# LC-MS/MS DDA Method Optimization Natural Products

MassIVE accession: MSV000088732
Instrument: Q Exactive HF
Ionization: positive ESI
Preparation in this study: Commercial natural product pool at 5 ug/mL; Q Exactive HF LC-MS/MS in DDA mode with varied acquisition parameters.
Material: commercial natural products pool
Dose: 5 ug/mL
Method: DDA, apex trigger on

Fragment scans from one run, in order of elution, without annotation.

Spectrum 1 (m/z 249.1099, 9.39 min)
180.0442:22 191.0858:13 193.1012:15 206.1090:55 216.0927:13 219.0798:18 221.0953:17 221.1325:55 231.1172:18 234.1032:100

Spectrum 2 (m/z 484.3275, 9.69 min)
52.0076:5 57.0659:4 57.0706:10 67.0550:5 74.0971:100 74.9348:4 86.0681:4 89.0600:8 135.0844:4 220.2653:12

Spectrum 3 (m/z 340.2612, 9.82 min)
57.0707:11 74.0971:100 98.9846:44 155.0470:4

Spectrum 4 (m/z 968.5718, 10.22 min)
152.0679:20 180.0637:34 195.0627:35 345.2032:55 474.2788:21 489.2835:75 502.2784:52 811.4890:18 936.5413:19 968.5732:100

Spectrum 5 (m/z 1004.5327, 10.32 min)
174.0505:15 209.0425:11 213.0378:11 214.0454:14 345.2037:9 397.2352:22 409.2349:19 429.2614:21 636.3112:20 936.5450:100

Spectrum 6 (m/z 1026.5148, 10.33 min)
174.0507:19 202.0453:10 213.0378:8 214.0449:16 397.2351:100 419.2182:19 429.2616:36 451.2437:14 596.3190:6 636.3132:22

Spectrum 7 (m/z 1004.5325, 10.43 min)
174.0504:15 209.0429:10 213.0378:12 214.0451:16 345.2039:10 397.2366:30 409.2355:20 429.2612:25 636.3120:27 936.5449:100

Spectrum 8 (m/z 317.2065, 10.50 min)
62.9825:100 93.0701:2 104.9928:10 317.2068:89

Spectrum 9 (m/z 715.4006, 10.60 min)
74.0969:26 75.1003:5 216.9608:7 216.9864:27 303.3173:7 447.2701:6 665.3616:14 683.3722:28 715.3998:100

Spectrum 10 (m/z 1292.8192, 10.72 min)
136.0876:4 575.3885:3 646.4296:5 832.5692:3 1084.7460:14 1112.7405:27 1134.7236:38 1196.8433:5 1206.8219:7 1224.8307:100

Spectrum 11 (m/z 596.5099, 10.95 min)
57.0706:12 74.0970:100 117.8699:3 157.8236:3 172.8130:4 186.0904:4 276.3381:3 278.2938:4 429.3108:3 582.6988:3

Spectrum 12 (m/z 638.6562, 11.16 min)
57.0705:9 74.0971:51 281.2949:23 282.2792:100 299.3058:18 309.3259:23 310.3108:95 327.3375:20 562.7631:6 565.5641:12

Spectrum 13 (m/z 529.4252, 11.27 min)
74.0971:100 216.8999:42 248.2605:6 303.3223:14 351.0207:7 371.7947:7 405.2254:7

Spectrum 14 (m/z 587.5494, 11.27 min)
74.0970:7 98.0755:5 109.0648:5 111.0807:10 121.0650:5 151.0752:5 217.8586:13 217.8838:7 303.3196:5 587.5490:100

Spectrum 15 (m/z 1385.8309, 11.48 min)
461.2873:10 479.2979:8 501.3186:4 581.3811:3 599.3923:3 657.3973:3 675.4079:41 693.4180:100

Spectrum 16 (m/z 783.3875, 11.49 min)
218.1852:7 259.0927:5 299.1601:7 495.2711:20 513.2808:23 517.2508:5 535.2606:20 697.3926:11 715.4008:100 737.3827:60

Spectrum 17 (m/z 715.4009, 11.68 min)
74.0970:7 227.1166:6 245.9723:5 302.7153:7 303.3375:14 401.0525:6 697.3860:15 715.4000:100

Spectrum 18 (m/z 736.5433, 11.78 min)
57.0706:12 74.0970:100 383.1407:5 439.2035:7 495.2657:11 551.3284:5 607.3917:3

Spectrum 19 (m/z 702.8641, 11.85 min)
89.0602:2 90.9772:67 158.9643:57 226.9517:100 294.9390:2 303.3062:2 303.3477:3 362.9282:6

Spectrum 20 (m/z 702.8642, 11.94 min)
90.9772:65 158.9643:56 226.9517:100 294.9388:3 362.9293:5

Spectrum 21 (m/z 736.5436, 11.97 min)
57.0706:11 74.0971:100 90.9771:6 158.9647:6 217.7781:10 217.8036:6 226.9516:6 303.3224:4 439.2007:5 495.2646:11

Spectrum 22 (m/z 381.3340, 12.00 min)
64.9778:6 87.0102:7 111.0469:6 127.8487:6 218.1776:13 218.2036:17 381.3336:100

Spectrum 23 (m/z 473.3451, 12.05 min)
64.9780:13 72.0647:4 74.0969:10 132.9874:12 473.3463:100

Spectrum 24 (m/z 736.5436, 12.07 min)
57.0705:12 64.9780:7 74.0970:100 90.9770:12 158.9637:4 226.9479:4 366.4059:4 439.2041:5 495.2620:11 607.3925:7

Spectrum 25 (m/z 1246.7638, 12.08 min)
90.9772:21 158.9642:34 226.9516:100 362.9261:32 386.8005:3 430.9134:31 498.9002:10 566.8868:5 989.0748:3 1226.7368:3

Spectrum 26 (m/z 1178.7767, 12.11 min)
90.9773:22 158.9643:35 226.9518:100 294.9378:7 327.8864:2 362.9270:31 430.9143:28 498.9016:5 566.8916:3

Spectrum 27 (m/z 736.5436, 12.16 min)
57.0708:13 64.9785:8 74.0970:100 90.9774:7 158.9641:8 223.7676:6 226.9523:6 439.2042:7 495.2660:10 545.4174:5

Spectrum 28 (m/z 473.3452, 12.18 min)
64.9780:12 74.0970:7 82.9318:4 132.9873:13 246.2267:4 344.2230:5 473.3458:100

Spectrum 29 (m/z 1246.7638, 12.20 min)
90.9770:21 158.9642:35 226.9514:100 294.9392:7 305.8834:2 362.9259:32 430.9133:31 498.9025:10 566.8893:5 1224.8359:2

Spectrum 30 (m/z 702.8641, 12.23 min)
90.9771:67 158.9642:60 226.9516:100 294.9392:3 303.3189:3 362.9263:5

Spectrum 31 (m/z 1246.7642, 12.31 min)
90.9771:20 158.9643:34 226.9516:100 294.9391:5 362.9261:29 362.9737:3 430.9131:31 498.9019:8 566.8889:6 634.8754:3

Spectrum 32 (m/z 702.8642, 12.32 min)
90.9772:72 158.9642:63 226.9516:100 294.9391:3 362.9276:4

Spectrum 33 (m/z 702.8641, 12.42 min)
90.9771:66 158.9642:59 226.9516:100 294.9383:3 362.9266:5

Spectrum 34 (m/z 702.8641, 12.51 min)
90.9772:69 158.9642:61 226.9516:100 294.9383:3 362.9266:5

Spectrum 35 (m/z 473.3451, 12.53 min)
64.9781:12 74.0974:6 90.8729:4 132.9877:7 303.3226:18 337.8575:6 432.3492:5 473.3459:100

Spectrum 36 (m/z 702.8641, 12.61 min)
90.9772:65 158.9642:60 226.9516:100 294.9390:2 362.9261:5

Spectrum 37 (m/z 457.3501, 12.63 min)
58.9395:4 70.8815:4 99.0836:5 111.1374:4 177.8612:5 184.8887:7 184.9811:5 237.7497:5 285.9683:5 457.3484:100

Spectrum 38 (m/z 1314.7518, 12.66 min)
90.9772:19 158.9641:29 226.9515:100 294.9392:4 362.9260:33 430.9136:37 498.8997:13 566.8882:8 702.8644:3

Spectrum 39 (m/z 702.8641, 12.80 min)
90.9772:73 158.9642:61 226.9516:100 294.9384:3 362.9270:4

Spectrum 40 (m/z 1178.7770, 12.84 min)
90.9772:22 158.9642:34 226.9516:100 294.9390:6 362.9263:30 430.9142:29 498.9026:7 566.8884:3

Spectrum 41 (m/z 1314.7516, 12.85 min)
90.9773:18 158.9643:28 226.9517:100 294.9390:6 362.9263:29 430.9142:30 498.9038:12 566.8879:8 634.8754:3

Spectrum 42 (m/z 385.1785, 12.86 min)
55.9017:6 64.9782:7 303.3402:26 385.1777:100

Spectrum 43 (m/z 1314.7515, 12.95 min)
90.9772:18 158.9642:29 226.9516:100 294.9396:6 362.9266:30 430.9138:34 498.9001:11 566.8864:7 634.8729:4

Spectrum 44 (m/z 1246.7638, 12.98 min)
90.9771:22 158.9641:35 226.9515:100 294.9384:6 362.9261:29 430.9138:31 498.9035:8 566.8890:4 634.8746:2

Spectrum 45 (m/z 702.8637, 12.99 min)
90.9772:66 158.9642:59 226.9516:100 294.9389:3 362.9267:6

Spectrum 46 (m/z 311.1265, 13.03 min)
79.9660:3 92.8570:3 106.9504:3 125.0120:3 142.9387:100 175.0346:23 217.7926:13 311.1267:53

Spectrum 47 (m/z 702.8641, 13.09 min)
90.9771:69 158.9641:62 226.9515:100 294.9391:3 362.9263:5

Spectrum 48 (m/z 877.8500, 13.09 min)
90.9770:54 129.9878:70 158.9643:53 197.9749:19 226.9517:98 265.9623:100 294.9383:9 360.3062:7 362.9234:10 401.9352:19

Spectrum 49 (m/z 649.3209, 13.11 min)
90.9770:5 142.9389:3 158.9645:4 529.3702:17 649.3163:100

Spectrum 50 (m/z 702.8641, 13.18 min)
90.9772:77 158.9642:65 226.9516:100 294.9391:3 362.9257:5

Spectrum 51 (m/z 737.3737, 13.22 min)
74.0970:28 81.9282:5 90.9771:13 158.9640:10 226.9522:10 303.3234:12 496.2691:5 617.4226:21 688.6199:4 737.3725:100

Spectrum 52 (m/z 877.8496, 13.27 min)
90.9772:48 129.9877:62 158.9641:57 197.9751:16 220.7520:9 226.9290:8 226.9517:82 265.9623:100 362.9262:14 401.9391:19

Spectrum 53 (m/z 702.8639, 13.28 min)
90.9772:72 158.9642:62 226.9516:100 294.9391:2 362.9264:5

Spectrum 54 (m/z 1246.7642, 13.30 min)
90.9772:19 158.9642:31 226.9516:100 294.9385:6 303.3173:3 362.9262:34 430.9140:35 498.9021:10 566.8882:5

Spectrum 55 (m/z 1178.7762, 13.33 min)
90.9772:25 158.9642:38 217.1272:5 226.9515:100 294.9394:6 362.9262:30 430.9140:31 498.9010:8 566.8882:4

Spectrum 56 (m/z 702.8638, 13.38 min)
90.9772:66 158.9642:59 226.9516:100 294.9382:3 362.9263:6

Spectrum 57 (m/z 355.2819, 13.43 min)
82.9451:5 90.9770:11 303.3295:11 355.2821:100

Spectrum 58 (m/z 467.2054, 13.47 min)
51.9105:4 62.9825:35 198.9649:92 224.9442:3 242.9548:40 311.0901:48 355.0799:73 467.2053:100

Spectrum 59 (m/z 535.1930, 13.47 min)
51.9103:4 62.9824:13 198.9648:47 242.9547:21 311.0900:25 355.0798:39 399.1796:4 467.2052:100

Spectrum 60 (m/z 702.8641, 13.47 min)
90.9772:68 158.9643:60 216.8224:3 226.9516:100 294.9383:3 362.9257:6 467.2024:2

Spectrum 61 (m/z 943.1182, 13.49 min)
198.9649:10 242.9548:6 303.3289:3 311.0900:9 355.0799:16 467.2053:100 603.1792:3

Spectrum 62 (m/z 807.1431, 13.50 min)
62.9826:3 198.9650:18 242.9546:10 311.0898:11 355.0801:19 467.2054:100

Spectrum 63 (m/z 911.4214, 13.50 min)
90.9775:2 198.9648:26 242.9554:11 311.0901:16 355.0801:29 467.2055:100

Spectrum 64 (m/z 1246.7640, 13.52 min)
90.9772:20 158.9642:34 226.9516:100 294.9384:7 303.3388:5 362.9258:29 430.9140:34 498.9018:9 566.8884:6 634.8767:3

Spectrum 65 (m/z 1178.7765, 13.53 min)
90.9772:26 158.9642:32 226.9515:100 294.9384:6 362.9261:30 430.9141:27 467.2056:3 498.9007:7 566.8884:3

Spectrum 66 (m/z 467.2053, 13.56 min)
51.9103:4 62.9825:32 198.9650:85 224.9446:4 242.9546:38 303.3281:3 311.0898:44 311.1296:3 355.0798:74 467.2053:100

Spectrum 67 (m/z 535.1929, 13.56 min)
51.9105:5 62.9824:14 198.9646:50 242.9554:16 303.3199:5 311.0905:22 337.7810:3 355.0807:37 399.1781:5 467.2054:100

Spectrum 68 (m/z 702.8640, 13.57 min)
90.9772:73 158.9642:65 226.9516:100 294.9397:3 362.9267:6

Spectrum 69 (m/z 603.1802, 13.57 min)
62.9823:13 198.9653:32 242.7904:4 242.9538:15 268.1168:4 303.3293:11 311.0922:21 355.0805:35 390.7941:4 467.2051:100

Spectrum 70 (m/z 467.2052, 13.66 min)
62.9823:45 65.9669:7 74.0971:8 198.9650:98 242.9544:45 303.3148:7 303.3478:9 311.0893:45 355.0801:77 467.2046:100

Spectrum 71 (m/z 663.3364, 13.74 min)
90.9775:3 142.9385:2 201.8023:2 217.8284:9 356.8542:2 363.2470:2 543.3871:19 663.3338:100

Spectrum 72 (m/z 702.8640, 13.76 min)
90.9771:74 158.9642:62 226.9515:100 294.9387:2 362.9252:5

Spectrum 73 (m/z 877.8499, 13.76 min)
62.9825:7 90.9771:49 129.9877:66 158.9640:57 197.9752:22 226.9515:82 265.9625:100 303.3357:16 362.9259:12 401.9368:12

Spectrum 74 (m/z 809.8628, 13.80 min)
62.9825:11 74.0972:8 90.9773:72 129.9876:83 158.9642:60 197.9752:22 220.7497:13 226.9518:80 265.9626:100 568.1536:7

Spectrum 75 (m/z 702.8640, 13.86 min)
90.9772:70 158.9642:62 226.9516:100 294.9380:2 362.9264:6

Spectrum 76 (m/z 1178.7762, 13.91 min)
90.9772:25 158.9642:37 226.9516:100 294.9384:6 303.3440:3 362.9265:29 430.9138:29 498.9015:7 566.8879:4

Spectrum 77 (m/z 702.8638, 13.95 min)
90.9771:53 158.9642:49 226.9515:100 294.9385:3 362.9261:6

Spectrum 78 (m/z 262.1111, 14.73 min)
73.0475:39 91.0579:55 219.1094:7 219.1324:6 221.0845:10 239.0949:100

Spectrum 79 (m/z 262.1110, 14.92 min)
69.0568:3 73.0475:45 91.0579:57 100.8659:3 116.0532:3 119.9681:3 219.7672:4 221.0839:12 239.0949:100 247.2043:3

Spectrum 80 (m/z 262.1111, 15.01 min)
73.0474:42 91.0579:43 219.7585:7 221.0850:10 239.0952:100 239.1234:3

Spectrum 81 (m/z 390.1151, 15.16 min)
107.1240:3 205.0806:3 217.2362:4 219.1268:13 266.9987:7 283.0306:100 285.0459:57 301.0412:12

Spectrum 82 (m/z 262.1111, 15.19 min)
58.9929:2 73.0474:46 91.0579:50 116.0653:2 120.9804:2 217.8728:6 217.8976:5 221.0841:10 239.0670:3 239.0950:100

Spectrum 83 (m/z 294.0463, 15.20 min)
207.8382:6 221.1389:8 267.0010:8 268.9803:7 269.0143:100 270.9979:10 271.0306:34 284.0264:10 285.0097:36 294.0464:19

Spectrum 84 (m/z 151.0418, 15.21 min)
67.0299:40 69.0581:95 81.0706:40 82.0532:42 93.0548:43 95.0861:59 100.9362:53 109.1013:46 110.0800:100 151.0417:70

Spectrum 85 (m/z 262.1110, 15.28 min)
66.0341:2 73.0475:47 91.0579:51 195.8190:2 217.8948:13 221.0847:10 223.0635:3 239.0746:3 239.0950:100 239.1232:3

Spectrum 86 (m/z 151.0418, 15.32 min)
68.0332:90 69.0453:61 69.0580:100 82.0533:73 95.0861:90 100.9360:80 109.0768:55 110.0798:93 123.0798:71 151.0419:95

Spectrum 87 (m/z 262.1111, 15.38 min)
73.0475:45 91.0579:54 102.9797:2 221.0838:12 239.0950:100 241.2592:2

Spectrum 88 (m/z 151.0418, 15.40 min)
67.0297:44 68.0330:51 69.0579:90 81.0703:56 82.0530:62 95.0858:48 100.9356:64 110.0795:68 123.0796:51 151.0420:100

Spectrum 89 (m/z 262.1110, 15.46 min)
73.0474:45 91.0578:53 93.9735:2 221.0847:10 239.0950:100 247.0616:2 250.8361:2

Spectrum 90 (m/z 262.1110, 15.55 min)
73.0474:44 91.0580:48 168.8440:3 182.8350:2 221.0840:10 239.0949:100

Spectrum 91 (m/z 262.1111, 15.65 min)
73.0474:42 76.8851:2 91.0579:43 105.0607:3 120.0483:3 144.1516:2 221.0845:11 239.0950:100

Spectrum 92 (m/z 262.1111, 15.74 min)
73.0474:43 82.0950:3 91.0579:54 156.9177:3 221.0849:13 239.0949:100 239.1230:3

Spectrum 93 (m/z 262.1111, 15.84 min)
73.0474:47 91.0580:44 91.1030:2 96.9034:3 221.0840:9 226.8786:3 228.2140:2 239.0952:100 239.1237:3

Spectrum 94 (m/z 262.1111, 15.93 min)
73.0475:51 91.0579:48 120.9692:3 221.0845:10 228.9310:2 239.0950:100 239.1154:3
